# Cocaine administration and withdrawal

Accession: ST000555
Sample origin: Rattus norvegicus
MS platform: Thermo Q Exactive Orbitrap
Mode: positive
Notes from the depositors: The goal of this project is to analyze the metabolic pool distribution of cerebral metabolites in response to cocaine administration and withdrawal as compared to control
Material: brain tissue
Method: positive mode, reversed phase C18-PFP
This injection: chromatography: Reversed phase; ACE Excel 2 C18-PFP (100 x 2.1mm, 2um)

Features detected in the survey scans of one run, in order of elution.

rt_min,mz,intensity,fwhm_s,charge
3.87,779.7,1.4e5,2,1
3.87,857.6,1.1e5,2,1
3.87,455.4,9.0e4,2,1
3.87,952.8,8.8e4,3,-
3.87,333.2,7.8e4,2,-
3.87,189.1,5.7e4,2,-
3.87,957.5,3.4e4,10,-
3.87,206.2,1.5e5,2,-
3.87,548.4,5.4e4,1,1
3.87,157.2,3.4e4,5,-
3.88,482.4,4.3e4,3,-
3.88,870.9,4.0e4,3,-
3.89,480.8,7.1e4,3,-
3.89,402.1,6.1e4,2,-
3.89,325.3,5.6e4,3,-
3.89,95.5,5.1e4,6,-
3.89,134.2,5.0e4,2,-
3.89,966.8,4.4e4,3,-
3.89,927.4,3.5e4,5,1
3.89,930.8,3.5e4,3,-
3.89,405.1,3.3e4,2,-
3.90,850.2,1.5e5,3,1
3.90,317.9,1.4e5,2,-
3.90,626.1,1.4e5,2,-
3.90,624.9,1.3e5,2,-
3.90,324.3,1.2e5,3,-
3.90,352.1,1.2e5,3,1
3.90,334.2,1.2e5,3,-
3.90,627.1,1.1e5,2,1
3.90,620.0,7.8e4,2,-
3.90,725.0,7.4e4,3,-
3.90,401.1,7.0e4,2,-
3.90,799.6,5.6e4,3,1
3.90,410.1,5.0e4,3,-
3.90,412.2,4.7e4,2,-
3.90,404.1,4.4e4,2,-
3.90,411.1,4.3e4,2,-
3.90,921.8,4.0e4,3,1
3.90,403.2,3.8e4,4,-
3.90,657.2,3.7e4,6,-
3.90,413.2,3.7e4,3,-
3.90,931.9,3.7e4,3,-
3.90,924.6,3.6e4,2,1
3.90,497.1,3.5e4,3,-
3.90,635.9,3.5e4,2,-
3.90,716.5,3.4e4,2,1
3.90,992.6,3.4e4,4,-
3.90,966.2,5.2e4,6,-
3.90,650.5,5.2e4,4,-
3.90,391.1,4.4e4,3,-
3.90,735.1,4.2e4,4,-
3.90,567.1,4.1e4,2,-
3.90,651.5,4.0e4,2,-
3.90,798.6,3.6e4,3,-
3.90,672.6,3.5e4,4,-
3.90,299.4,3.5e4,2,-
3.91,850.7,9.2e4,3,-
3.91,335.2,5.5e4,4,1
3.91,888.7,5.0e4,3,1
3.91,861.5,3.5e4,6,-
3.92,976.4,5.2e4,3,-
3.92,504.5,4.7e4,3,-
3.92,222.0,6.9e4,3,-
3.92,190.1,6.6e4,3,-
3.93,147.1,8.7e4,8,-
3.93,838.2,5.9e4,3,-
3.93,164.1,5.5e4,12,-
3.93,179.3,4.3e4,7,-
3.94,832.8,1.5e5,4,-
3.94,846.8,9.8e4,3,-
3.94,848.0,9.3e4,2,-
3.94,848.8,8.2e4,3,-
3.94,502.9,7.4e4,2,-
3.94,455.4,6.0e4,2,-
3.94,818.0,3.4e4,5,-
3.95,306.2,1.3e5,2,1
3.95,838.7,1.2e5,3,-
3.95,846.2,8.9e4,3,1
3.95,833.2,7.9e4,3,-
3.95,818.8,6.0e4,2,1
3.95,901.8,4.8e4,5,-
3.95,970.9,4.7e4,3,-
3.95,881.2,4.5e4,1,-
3.95,224.1,4.5e4,4,-
3.95,194.2,4.3e4,8,-
3.95,998.1,4.0e4,4,-
3.95,284.0,3.9e4,2,-
3.95,910.3,3.8e4,1,-
3.95,896.3,3.4e4,3,-
3.95,976.0,1.1e5,3,1
3.95,967.5,7.1e4,4,-
3.95,837.7,6.7e4,2,-
3.95,810.9,6.6e4,4,1
3.95,964.9,6.2e4,3,-
3.95,968.9,5.0e4,3,-
3.95,981.4,4.8e4,2,-
3.95,797.5,4.8e4,4,-
3.95,938.8,3.9e4,6,-
3.95,984.2,3.7e4,4,-
3.95,274.2,3.4e4,3,-
3.95,956.6,3.4e4,3,-
3.96,212.0,1.4e5,3,-
3.96,294.2,1.2e5,2,1
3.96,912.4,8.2e4,3,-
3.96,963.8,6.2e4,5,-
3.96,965.6,4.9e4,3,-
3.96,974.5,4.8e4,3,-
3.96,889.3,4.1e4,7,1
3.96,191.2,4.0e4,3,-
3.96,811.3,3.9e4,4,-
3.96,935.2,3.5e4,5,-
3.96,930.2,3.4e4,2,-
3.97,292.9,1.2e5,2,-
3.97,997.2,8.5e4,3,-
3.97,906.2,5.9e4,8,1
3.97,795.6,5.0e4,3,-
3.97,129.2,4.8e4,8,-
3.97,919.8,4.7e4,6,-
3.97,983.6,4.6e4,5,-
3.97,970.4,4.3e4,3,-
3.97,900.0,4.1e4,3,-
3.97,813.5,4.0e4,3,-
3.97,840.7,3.5e4,5,-
3.97,534.1,1.0e5,3,-
3.97,524.9,9.1e4,2,-
3.97,526.3,5.7e4,3,1
3.97,794.6,4.9e4,4,-
3.97,855.2,4.3e4,3,-
3.97,824.5,3.9e4,6,-
3.98,904.8,1.3e5,3,-
3.98,891.1,9.2e4,2,1
3.98,841.6,7.8e4,3,1
3.98,892.9,7.6e4,3,-
3.98,987.1,5.6e4,3,1
3.98,807.8,5.4e4,3,1
3.98,318.2,5.0e4,2,-
3.98,975.5,4.7e4,3,1
3.98,903.4,4.5e4,5,-
3.98,516.4,4.3e4,2,-
3.98,317.2,4.3e4,3,-
3.98,895.7,4.2e4,3,-
3.98,897.2,4.1e4,3,-
3.98,857.3,3.7e4,5,-
3.98,845.6,3.4e4,4,-
3.98,814.5,3.3e4,3,-
3.99,836.1,1.2e5,2,-
3.99,900.4,9.7e4,3,-
3.99,841.2,8.1e4,3,-
3.99,821.6,6.2e4,3,-
3.99,902.7,5.3e4,4,-
3.99,849.4,5.1e4,2,-
3.99,898.0,5.1e4,2,1
3.99,851.8,4.1e4,3,1
3.99,305.3,3.6e4,5,-
3.99,836.5,1.2e5,4,-
3.99,203.1,7.9e4,3,-
3.99,905.4,7.2e4,6,-
3.99,904.3,7.0e4,1,-
3.99,886.7,5.4e4,5,-
3.99,305.2,5.2e4,3,-
3.99,853.7,4.7e4,1,-
3.99,858.0,4.5e4,2,-
3.99,225.2,3.7e4,3,-
4.00,770.9,5.3e4,2,1
4.00,787.5,3.4e4,4,-
4.01,146.2,5.7e4,14,-
4.01,548.5,4.9e4,3,-
4.01,242.1,4.6e4,2,-
4.01,483.6,3.7e4,2,1
4.01,770.3,3.3e4,3,-
4.02,546.9,7.9e4,2,-
4.02,868.3,3.5e4,3,-
4.02,125.2,3.5e4,86,-
4.02,866.6,3.4e4,9,-
4.03,862.3,5.0e4,6,-
4.03,875.4,3.4e4,5,-
4.04,789.7,6.1e4,3,-
4.04,972.4,4.1e4,7,-
4.04,374.4,4.0e4,2,1
4.05,391.1,8.2e4,2,1
4.05,786.9,5.4e4,3,-
4.05,781.3,4.9e4,3,1
4.05,568.9,4.6e4,3,-
4.05,428.3,4.6e4,3,-
4.05,782.8,4.0e4,2,-
4.05,926.9,3.8e4,4,1
4.05,776.8,3.8e4,2,-
4.05,974.0,3.6e4,4,-
4.06,774.4,9.5e4,3,-
4.06,721.5,5.8e4,3,1
4.06,970.5,5.0e4,3,1
4.06,802.2,5.0e4,3,-
4.06,959.8,4.5e4,3,1
4.06,974.7,4.3e4,3,-
4.06,967.1,4.2e4,4,1
4.06,246.3,3.9e4,3,-
4.06,789.0,8.4e4,2,-
4.06,960.2,7.0e4,4,1
4.06,952.3,6.3e4,6,1
4.06,870.3,5.5e4,3,-
4.06,903.0,4.0e4,3,-
4.07,951.6,1.0e5,3,1
4.07,936.9,6.8e4,3,-
4.07,969.9,6.5e4,3,1
4.07,973.0,6.2e4,4,-
4.07,870.5,5.6e4,3,-
4.07,976.7,3.6e4,3,1
4.08,405.8,1.5e5,2,-
4.08,916.6,1.3e5,3,1
4.08,592.4,6.5e4,4,-
4.08,853.0,6.3e4,3,-
4.08,958.9,5.6e4,3,-
4.08,850.1,5.3e4,3,-
4.08,981.1,5.1e4,3,-
4.08,875.8,4.7e4,1,-
4.08,865.6,4.4e4,3,-
4.08,590.8,4.3e4,2,-
4.08,407.2,3.5e4,3,-
4.09,764.2,9.2e4,2,1
4.09,884.5,3.4e4,3,-
4.09,911.5,3.3e4,3,-
4.09,815.7,4.7e4,3,-
4.09,836.1,4.4e4,4,-
4.09,850.6,4.2e4,5,-
4.10,799.3,3.4e4,3,-
4.11,907.2,5.9e4,2,-
4.11,807.6,5.4e4,3,-
4.11,854.5,3.8e4,4,-
4.11,129.2,7.2e4,3,-
4.11,613.6,4.1e4,3,-
4.11,300.2,3.8e4,3,-
4.11,422.2,3.3e4,2,-
4.12,420.4,1.2e5,2,-
4.12,161.1,9.0e4,3,-
4.12,855.1,4.6e4,4,-
4.12,876.8,4.3e4,5,-
4.12,301.2,3.6e4,6,-
4.12,302.2,3.6e4,2,-
4.12,286.2,3.4e4,6,-
4.13,211.4,1.2e5,2,-
4.13,170.3,6.6e4,3,-
4.13,194.2,5.4e4,3,-
4.13,156.0,5.1e4,2,-
4.13,326.1,4.5e4,4,-
4.13,934.6,4.2e4,6,-
4.13,868.2,3.6e4,5,-
4.13,843.9,3.3e4,3,-
4.14,847.9,1.5e5,3,-
4.14,845.5,6.0e4,4,-
4.14,861.4,5.4e4,4,-
4.14,863.7,4.7e4,3,-
4.14,862.8,4.6e4,5,-
4.14,839.3,4.6e4,5,-
4.14,869.7,4.1e4,8,-
4.14,870.8,3.9e4,4,-
4.14,883.4,3.3e4,2,-
4.14,847.1,1.6e5,4,-
4.14,435.1,1.4e5,2,1
4.14,643.5,1.3e5,2,-
4.14,913.0,9.2e4,3,-
4.14,858.4,7.4e4,4,1
4.14,862.2,6.8e4,3,-
4.14,926.0,5.7e4,5,-
4.14,856.0,5.4e4,2,-
4.14,936.1,4.5e4,4,-
4.14,888.9,4.0e4,4,-
4.14,208.0,3.9e4,2,-
4.14,228.1,3.7e4,5,-
4.14,885.9,3.5e4,3,-
4.14,871.4,3.3e4,10,-
4.14,635.0,3.3e4,2,-
4.15,913.4,1.6e5,3,-
4.15,921.7,9.3e4,3,1
4.15,812.7,7.4e4,5,-
4.15,923.7,6.7e4,3,1
4.15,930.7,6.0e4,3,-
4.15,745.8,5.1e4,3,1
4.15,900.1,5.0e4,4,-
4.15,750.5,4.3e4,4,-
4.15,744.8,4.3e4,3,-
4.15,952.7,4.0e4,2,-
4.15,947.3,3.9e4,6,-
4.15,833.7,3.7e4,4,-
4.15,429.4,3.6e4,4,-
4.15,949.7,3.5e4,2,1
4.15,697.4,3.3e4,4,-
4.16,813.1,1.5e5,2,1
4.16,910.3,1.4e5,2,1
4.16,988.9,1.1e5,2,-
4.16,930.1,9.0e4,2,-
4.16,834.5,8.9e4,3,-
4.16,996.9,7.3e4,3,1
4.16,921.1,7.2e4,4,1
4.16,996.0,7.1e4,4,-
4.16,794.1,6.1e4,3,-
4.16,935.5,5.6e4,4,-
4.16,995.0,5.6e4,3,-
4.16,933.9,5.6e4,3,-
4.16,893.6,5.3e4,4,-
4.16,842.5,5.2e4,3,-
4.16,875.1,4.3e4,5,-
4.16,878.1,3.9e4,5,-
4.16,792.3,3.3e4,3,-
4.17,840.5,1.3e5,2,-
4.17,989.8,1.2e5,2,-
4.17,881.4,1.1e5,3,-
4.17,926.4,1.0e5,3,-
4.17,994.4,7.4e4,3,-
4.17,901.0,6.0e4,3,-
4.17,902.4,5.5e4,3,-
4.17,991.3,4.8e4,3,-
4.17,831.8,4.7e4,3,-
4.17,888.3,4.7e4,4,-
4.17,993.3,4.5e4,2,-
4.17,971.1,3.8e4,4,-
4.17,818.5,3.7e4,5,-
4.17,892.1,3.5e4,2,-
4.17,957.3,3.5e4,3,1
4.17,884.2,3.4e4,9,-
4.17,449.8,1.5e5,2,-
4.17,665.5,1.3e5,2,-
4.17,989.3,1.2e5,3,1
4.17,895.8,6.2e4,2,-
4.17,964.3,5.1e4,3,-
4.17,974.6,4.5e4,4,-
4.17,979.2,4.2e4,3,-
4.17,730.6,3.3e4,6,1
4.17,251.2,3.3e4,3,-
4.18,880.2,9.9e4,3,-
4.18,895.2,6.9e4,3,1
4.18,346.2,5.4e4,2,-
4.18,748.6,5.0e4,3,-
4.18,829.6,4.8e4,3,-
4.18,891.5,4.4e4,6,-
4.18,347.3,3.8e4,2,-
4.18,967.2,3.7e4,3,-
4.19,735.5,6.3e4,2,-
4.19,730.0,6.1e4,3,-
4.20,426.3,8.8e4,3,1
4.20,844.0,3.9e4,4,-
4.20,447.3,3.9e4,2,-
4.20,214.1,3.6e4,2,-
4.20,687.6,1.1e5,2,1
4.20,458.8,5.6e4,3,1
4.20,943.3,5.2e4,5,-
4.20,785.9,4.4e4,4,-
4.20,890.8,4.4e4,4,-
4.20,963.7,4.2e4,3,-
4.20,453.2,4.2e4,2,-
4.21,942.6,6.7e4,5,-
4.21,835.1,4.0e4,4,-
4.22,827.4,1.3e5,3,1
4.22,824.2,1.3e5,3,1
4.22,821.3,1.1e5,2,-
4.22,885.2,6.6e4,4,-
4.22,877.2,6.0e4,4,-
4.22,927.7,5.7e4,4,-
4.22,832.4,5.5e4,3,-
4.22,224.2,5.4e4,3,-
4.22,839.9,4.0e4,6,-
4.22,904.1,3.8e4,3,1
4.22,936.4,3.8e4,2,-
4.22,831.0,3.7e4,7,-
4.22,946.6,3.6e4,7,-
4.22,824.9,1.0e5,2,1
4.22,826.7,9.9e4,2,-
4.22,784.3,9.1e4,3,1
4.22,805.4,8.9e4,2,-
4.22,886.2,7.9e4,4,1
4.22,796.1,7.3e4,3,1
4.22,876.0,6.3e4,6,-
4.22,819.0,5.6e4,2,-
4.22,835.5,3.9e4,9,-
4.22,462.3,3.8e4,2,-
4.22,983.4,3.6e4,6,-
4.22,831.6,3.3e4,6,-
4.23,709.6,8.7e4,2,1
4.23,819.3,6.1e4,3,-
4.23,928.5,5.7e4,3,-
4.23,970.5,5.2e4,4,-
4.23,467.7,4.3e4,4,1
4.23,858.4,3.7e4,4,-
4.23,790.4,3.5e4,4,-
4.24,865.5,1.6e5,4,1
4.24,950.3,1.1e5,5,1
4.24,883.3,8.3e4,2,-
4.24,286.2,7.5e4,2,-
4.24,846.7,5.8e4,4,-
4.24,887.9,5.7e4,4,-
4.24,795.6,5.1e4,5,-
4.24,287.2,4.4e4,3,-
4.24,868.7,4.3e4,7,-
4.24,894.5,3.9e4,3,-
4.24,965.0,3.7e4,6,-
4.25,882.4,8.5e4,7,-
4.25,937.3,7.6e4,5,-
4.25,949.9,7.0e4,3,1
4.25,330.1,5.3e4,4,-
4.25,476.7,5.2e4,3,-
4.25,848.3,4.7e4,3,1
